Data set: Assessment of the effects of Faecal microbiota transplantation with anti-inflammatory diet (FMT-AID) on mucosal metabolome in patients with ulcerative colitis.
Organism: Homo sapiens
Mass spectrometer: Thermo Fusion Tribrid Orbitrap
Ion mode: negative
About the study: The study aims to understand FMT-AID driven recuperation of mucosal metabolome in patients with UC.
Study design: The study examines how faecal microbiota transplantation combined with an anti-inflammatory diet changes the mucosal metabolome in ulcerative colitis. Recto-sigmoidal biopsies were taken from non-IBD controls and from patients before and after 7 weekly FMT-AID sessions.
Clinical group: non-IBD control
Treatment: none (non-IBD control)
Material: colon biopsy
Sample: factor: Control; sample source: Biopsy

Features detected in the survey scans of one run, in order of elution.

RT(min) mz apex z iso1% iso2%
9.63 312.2263 3.8e4 - - -
9.63 558.3335 3.0e4 - - -
9.63 251.1290 2.7e4 - - -
9.63 377.2334 2.7e4 - - -
9.63 325.2020 2.6e4 - - -
9.63 233.1184 2.5e4 - - -
9.63 246.0750 2.4e4 - - -
9.63 322.1146 1.8e4 - - -
9.63 279.1603 1.8e4 - - -
9.63 338.2339 1.7e4 - - -
9.63 146.9658 1.7e4 - - -
9.63 315.1275 1.3e4 - - -
9.63 243.0333 1.2e4 - - -
9.63 309.1016 1.1e4 - - -
9.63 68.9956 1.0e4 - - -
9.63 540.3303 9.8e3 - - -
9.63 164.9272 9.5e3 - - -
9.66 349.2022 4.5e4 - - -
9.66 215.1289 3.5e4 - - -
9.66 202.9971 3.4e4 - - -
9.66 355.2491 2.7e4 - - -
9.66 177.0557 2.3e4 - - -
9.66 260.9164 2.0e4 - - -
9.66 508.3404 1.6e4 - - -
9.66 379.2106 1.4e4 - - -
9.66 257.1396 1.2e4 - - -
9.66 100.9351 1.1e4 - - -
9.66 528.2640 1.0e4 - - -
9.66 257.0491 1.0e4 - - -
9.66 568.2678 9.4e3 - - -
9.66 347.1867 9.2e3 - - -
9.69 230.9970 1.2e5 1 9 -
9.69 458.2397 1.0e5 - - -
9.69 110.9756 7.5e4 - - -
9.69 514.2850 5.6e4 1 32 -
9.69 343.1399 5.1e4 - - -
9.69 255.1603 5.0e4 - - -
9.69 593.3354 4.2e4 - - -
9.69 114.9339 4.2e4 - - -
9.69 436.2833 4.0e4 - - -
